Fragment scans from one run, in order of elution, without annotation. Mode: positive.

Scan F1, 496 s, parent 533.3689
Mass,abundance
195.099,1.00
183.990,0.63
498.249,0.60
89.057,0.52
184.886,0.52
177.112,0.51
211.143,0.47
341.334,0.47
311.297,0.45
402.755,0.43
320.859,0.41
339.286,0.39
419.223,0.36
437.207,0.32
443.737,0.30
531.336,0.29
232.151,0.28
424.739,0.24
530.318,0.18
530.386,0.09

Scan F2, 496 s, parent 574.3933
Mass,abundance
333.181,1.00
422.782,0.97
555.863,0.92
321.925,0.89
359.030,0.88
523.341,0.86
368.242,0.81
342.331,0.80
484.913,0.78
177.110,0.75
147.098,0.70
438.232,0.69
240.150,0.66
225.045,0.65
571.322,0.65
571.437,0.64
565.386,0.64
441.339,0.63
429.262,0.62
513.679,0.62
529.052,0.62
565.786,0.62

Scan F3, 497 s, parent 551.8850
Mass,abundance
538.847,1.00
472.799,0.96
544.366,0.92
549.309,0.92
81.030,0.86
309.275,0.85
385.367,0.84
417.240,0.84
178.109,0.80
385.466,0.76
135.970,0.74
537.488,0.74
543.868,0.74
298.350,0.69
527.982,0.63
543.379,0.60
234.008,0.59
161.116,0.58
253.287,0.58
351.166,0.50
191.153,0.46
515.341,0.45

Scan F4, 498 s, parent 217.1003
Mass,abundance
217.101,1.00
158.968,0.26

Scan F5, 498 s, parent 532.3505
Mass,abundance
177.110,1.00
529.882,0.98
269.234,0.84
284.184,0.73
366.787,0.72
133.083,0.67
288.196,0.64
283.174,0.60
419.335,0.59
420.808,0.57
251.120,0.56
383.326,0.54
375.192,0.53
377.206,0.53
399.307,0.52
335.255,0.50
89.064,0.49
419.218,0.48
481.255,0.48
530.358,0.48
327.198,0.47
229.158,0.41

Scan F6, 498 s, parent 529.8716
Mass,abundance
335.143,1.00
275.125,0.98
380.282,0.69
402.275,0.62
384.324,0.50
284.816,0.47
133.083,0.44
253.291,0.43
521.053,0.42
337.315,0.41
527.390,0.39
493.389,0.34
325.803,0.33
431.767,0.33
309.193,0.32
239.810,0.31
429.086,0.28
461.281,0.26
190.903,0.25
239.145,0.23
342.765,0.22
229.136,0.20

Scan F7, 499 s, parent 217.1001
Mass,abundance
217.103,1.00
198.146,0.19

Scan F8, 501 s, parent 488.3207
Mass,abundance
124.091,1.00
298.162,0.87
485.386,0.80
445.760,0.70
162.906,0.58
473.309,0.58
361.192,0.51
352.904,0.50
184.885,0.46
173.031,0.45
437.240,0.38
133.083,0.37
474.323,0.22
222.903,0.14

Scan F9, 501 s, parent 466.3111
Mass,abundance
455.831,1.00
208.914,0.92
199.125,0.82
266.266,0.81
97.098,0.79
325.101,0.74
375.188,0.71
287.803,0.70
109.104,0.58
245.146,0.56
152.081,0.46
421.835,0.46
330.228,0.31
442.315,0.12

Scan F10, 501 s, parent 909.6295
Mass,abundance
184.885,1.00
290.202,0.52
624.423,0.46
905.950,0.45
818.658,0.44
907.834,0.41
519.441,0.40
421.327,0.37
384.214,0.36
907.659,0.33
251.109,0.33
322.804,0.32
546.662,0.32
866.604,0.30
906.618,0.30
905.702,0.30
846.077,0.29
786.651,0.29
624.463,0.28
823.746,0.28
520.659,0.28
879.531,0.28

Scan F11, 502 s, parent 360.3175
Mass,abundance
360.322,1.00
277.139,0.10
95.048,0.09
246.842,0.09
158.958,0.08
162.907,0.07
299.266,0.07
150.968,0.07
299.290,0.06
318.991,0.06
190.898,0.06
341.798,0.06
80.950,0.05
191.903,0.04
314.191,0.03
294.933,0.01

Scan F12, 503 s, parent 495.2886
Mass,abundance
493.363,1.00
243.845,0.11
205.089,0.09
433.249,0.08
402.947,0.07
226.968,0.06
414.856,0.06
169.044,0.05
487.265,0.05
379.252,0.04
455.079,0.03

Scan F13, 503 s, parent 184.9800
Mass,abundance
95.657,1.00
150.980,0.30
161.973,0.27

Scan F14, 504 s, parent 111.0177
Mass,abundance
99.511,1.00
100.511,0.31
108.520,0.25

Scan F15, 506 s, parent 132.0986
Mass,abundance
132.102,1.00
109.015,0.65
111.023,0.52
118.966,0.47

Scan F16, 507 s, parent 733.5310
Mass,abundance
731.506,1.00
477.314,0.46
626.328,0.45
624.461,0.45
367.683,0.40
730.271,0.36
731.326,0.35
134.084,0.34
522.752,0.32
520.662,0.31
486.402,0.29
730.332,0.28
408.901,0.28
478.302,0.27
587.367,0.26
451.249,0.24
579.598,0.24
715.396,0.24
720.072,0.23
208.144,0.22
443.261,0.22
599.600,0.21

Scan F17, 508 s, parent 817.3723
Mass,abundance
103.071,1.00
150.049,0.75
285.812,0.67
362.779,0.64
815.836,0.57
228.203,0.57
211.060,0.55
308.939,0.55
184.875,0.51
618.080,0.49
282.045,0.47
311.306,0.47
307.270,0.45
447.276,0.45
287.102,0.43
506.677,0.43
431.220,0.40
363.787,0.39
393.208,0.39
784.851,0.39
814.875,0.39
200.169,0.38

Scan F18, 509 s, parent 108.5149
Mass,abundance
89.009,1.00
100.015,0.90
97.951,0.63

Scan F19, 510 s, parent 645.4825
Mass,abundance
645.492,1.00
643.472,0.19
133.096,0.07
393.221,0.07
302.819,0.06
139.047,0.05
282.811,0.05
149.066,0.05
161.118,0.05
642.516,0.05
246.997,0.04
251.075,0.04
558.456,0.04
411.775,0.03
617.633,0.03
552.672,0.03
643.568,0.03
478.317,0.02
435.675,0.02
575.491,0.01

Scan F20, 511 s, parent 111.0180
Mass,abundance
100.013,1.00

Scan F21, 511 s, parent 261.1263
Mass,abundance
261.129,1.00
191.900,0.11
184.098,0.11
254.898,0.10
184.889,0.08

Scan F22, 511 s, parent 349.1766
Mass,abundance
349.179,1.00
275.053,0.20
233.072,0.20
347.170,0.18
234.121,0.15
304.919,0.08
266.101,0.06

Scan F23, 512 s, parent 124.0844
Mass,abundance
124.086,1.00
83.062,0.02
107.050,0.02

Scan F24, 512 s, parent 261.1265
Mass,abundance
261.130,1.00
241.880,0.12
236.900,0.10
119.953,0.10
221.117,0.08
237.891,0.07

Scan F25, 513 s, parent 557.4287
Mass,abundance
557.436,1.00
123.118,0.18
528.313,0.16
321.144,0.12
326.792,0.12
286.948,0.12
519.357,0.11
280.204,0.11
223.069,0.10
343.785,0.10
350.869,0.10
414.236,0.10
302.818,0.09
299.267,0.09
495.772,0.08
409.822,0.07
238.868,0.07
342.761,0.05
344.774,0.04

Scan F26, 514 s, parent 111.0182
Mass,abundance
100.509,1.00
109.512,0.40
108.530,0.37
99.513,0.29

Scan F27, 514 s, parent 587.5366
Mass,abundance
585.428,1.00
371.100,0.47
526.802,0.47
107.081,0.43
585.781,0.41
282.107,0.35
282.813,0.35
168.074,0.33
194.158,0.33
255.126,0.32
317.117,0.32
451.828,0.32
538.663,0.32
567.469,0.32
544.699,0.30
542.717,0.26
278.939,0.25
408.877,0.25
427.357,0.22
543.664,0.13
371.151,0.07

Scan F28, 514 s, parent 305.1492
Mass,abundance
280.902,1.00
107.961,0.55
297.181,0.54
281.900,0.52
263.886,0.46
285.259,0.44
260.834,0.36
191.146,0.36
279.910,0.36
135.092,0.35
220.168,0.16

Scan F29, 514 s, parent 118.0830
Mass,abundance
118.085,1.00
118.106,0.26
117.109,0.17

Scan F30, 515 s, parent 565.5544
Mass,abundance
310.310,1.00
282.281,0.80
281.297,0.48
309.328,0.47
283.281,0.42
311.313,0.35
158.965,0.25
327.333,0.24
402.824,0.23
535.319,0.22
103.070,0.19
405.318,0.19
313.164,0.17
357.133,0.17
397.221,0.16
299.299,0.15
400.729,0.15
533.423,0.15
267.242,0.14
563.360,0.14
545.330,0.13
563.782,0.12

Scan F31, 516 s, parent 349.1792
Mass,abundance
349.180,1.00
175.133,0.11
151.103,0.10
284.814,0.07

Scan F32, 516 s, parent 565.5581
Mass,abundance
565.564,1.00
282.276,0.44
310.307,0.25
299.303,0.18
309.322,0.17
281.297,0.09
327.336,0.09
311.312,0.08
91.058,0.06
497.832,0.05
231.209,0.05
149.030,0.05
193.120,0.05
284.836,0.04
424.729,0.04
101.071,0.04
283.279,0.03
502.768,0.03
177.164,0.03
399.950,0.03
524.734,0.03
400.721,0.03

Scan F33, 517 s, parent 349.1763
Mass,abundance
215.094,1.00
239.100,0.84
191.154,0.82
173.020,0.63
302.827,0.60
347.259,0.54
284.813,0.53
301.805,0.53

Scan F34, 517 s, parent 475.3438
Mass,abundance
149.131,1.00
191.900,0.98
345.815,0.91
322.841,0.88
455.729,0.88
199.013,0.79
337.069,0.63
360.746,0.59
133.136,0.58
140.920,0.41
300.811,0.33
338.820,0.32
140.113,0.23

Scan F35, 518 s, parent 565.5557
Mass,abundance
310.309,1.00
282.279,0.98
299.305,0.32
309.322,0.20
311.312,0.18
327.334,0.16
283.283,0.12
281.292,0.12
227.205,0.08
158.964,0.08
563.459,0.07
326.943,0.06
282.233,0.06
470.756,0.06
300.786,0.06
171.099,0.06
289.137,0.06
228.179,0.05
314.264,0.05
300.353,0.05
562.431,0.05
427.100,0.05

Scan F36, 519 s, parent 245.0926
Mass,abundance
186.075,1.00
202.145,0.75
243.249,0.61

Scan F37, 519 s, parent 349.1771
Mass,abundance
349.181,1.00
304.133,0.10
308.873,0.08
322.198,0.07
261.891,0.05

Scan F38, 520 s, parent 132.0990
Mass,abundance
132.101,1.00
86.094,0.57
116.971,0.21

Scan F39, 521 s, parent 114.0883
Mass,abundance
114.092,1.00
111.014,0.13
79.057,0.11

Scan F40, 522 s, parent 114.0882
Mass,abundance
114.090,1.00
113.107,0.20
114.057,0.17

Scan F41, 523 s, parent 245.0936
Mass,abundance
245.099,1.00
244.141,0.18
245.236,0.06

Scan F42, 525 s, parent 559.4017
Mass,abundance
559.409,1.00
147.059,0.28
369.124,0.26
391.311,0.22
101.058,0.20
156.986,0.20
262.905,0.18
226.948,0.16
216.181,0.14
513.717,0.13
528.756,0.12
171.986,0.12
501.322,0.12
493.262,0.12
222.141,0.12
456.426,0.12
413.284,0.11
557.567,0.11
408.797,0.10
557.388,0.10
322.869,0.10
342.764,0.09

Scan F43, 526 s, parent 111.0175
Mass,abundance
97.027,1.00
98.965,0.73
97.010,0.72
94.064,0.70
100.012,0.70
76.936,0.60
98.004,0.24

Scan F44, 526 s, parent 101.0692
Mass,abundance
101.070,1.00
99.533,0.15
85.760,0.03

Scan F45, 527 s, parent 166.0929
Mass,abundance
124.088,1.00
151.064,0.99
125.110,0.58

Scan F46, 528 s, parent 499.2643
Mass,abundance
158.962,1.00
497.453,0.94
302.822,0.84
361.866,0.84
384.828,0.80
210.935,0.72
469.074,0.64
380.897,0.62
497.390,0.60
346.792,0.58
261.137,0.52
332.105,0.44

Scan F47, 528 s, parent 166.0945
Mass,abundance
166.098,1.00
124.085,0.37
125.067,0.19
148.090,0.19
106.035,0.17
125.081,0.17
121.075,0.09

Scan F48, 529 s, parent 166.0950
Mass,abundance
166.096,1.00
125.084,0.13
86.042,0.10

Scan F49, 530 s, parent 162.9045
Mass,abundance
162.907,1.00
143.955,0.38

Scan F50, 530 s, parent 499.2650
Mass,abundance
499.267,1.00
284.813,0.52
163.907,0.15
190.901,0.13
333.036,0.12
285.822,0.11
497.380,0.11
392.015,0.10
479.302,0.09
188.903,0.09
497.034,0.08
433.727,0.08
307.209,0.08
294.920,0.08
346.792,0.08
198.905,0.08
410.782,0.08
191.019,0.08
362.933,0.07
286.816,0.04
440.959,0.04

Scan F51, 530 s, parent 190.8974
Mass,abundance
189.064,1.00
190.897,1.00
119.950,0.99

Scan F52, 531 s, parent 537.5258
Mass,abundance
282.277,1.00
537.531,0.61
283.280,0.24
299.299,0.17
281.293,0.14
300.306,0.11
416.968,0.05
107.085,0.04
190.900,0.04
223.070,0.04
137.126,0.04
285.285,0.03
520.707,0.03

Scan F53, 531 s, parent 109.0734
Mass,abundance
109.075,1.00
93.071,0.26

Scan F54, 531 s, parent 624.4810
Mass,abundance
284.816,1.00
183.875,0.85
463.127,0.70
289.137,0.68
621.263,0.68
308.224,0.55
453.760,0.54
103.074,0.53
397.180,0.52
165.922,0.50
267.950,0.50
312.936,0.50
432.338,0.48
287.942,0.47
359.251,0.46
593.428,0.46
622.051,0.46
402.339,0.43
476.318,0.43
481.344,0.43
622.463,0.43
622.561,0.43

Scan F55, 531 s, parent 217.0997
Mass,abundance
80.947,1.00
176.950,0.28
151.939,0.19

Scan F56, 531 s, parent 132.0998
Mass,abundance
86.097,1.00
132.101,0.58
109.017,0.44
111.018,0.43
114.958,0.32
98.963,0.26
117.960,0.20
111.060,0.06

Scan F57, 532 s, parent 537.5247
Mass,abundance
282.278,1.00
283.281,0.19
281.295,0.15
299.304,0.11
300.302,0.03

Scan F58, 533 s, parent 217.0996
Mass,abundance
217.103,1.00
201.079,0.11
134.931,0.07
121.098,0.06
80.946,0.02

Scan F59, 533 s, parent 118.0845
Mass,abundance
118.087,1.00
118.105,0.32
117.069,0.17

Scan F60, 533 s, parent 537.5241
Mass,abundance
282.278,1.00
283.281,0.30
281.295,0.29
299.303,0.20
300.305,0.06

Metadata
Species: Homo sapiens
Acquired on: maXis
Clinical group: healthy
Extract: ethanol-water 1:1
Method: C18 reverse phase, ESI positive, maXis
Material: facial skin swab
Dataset: Shiseido skin samples
Keywords: skin, beauty products
Accession: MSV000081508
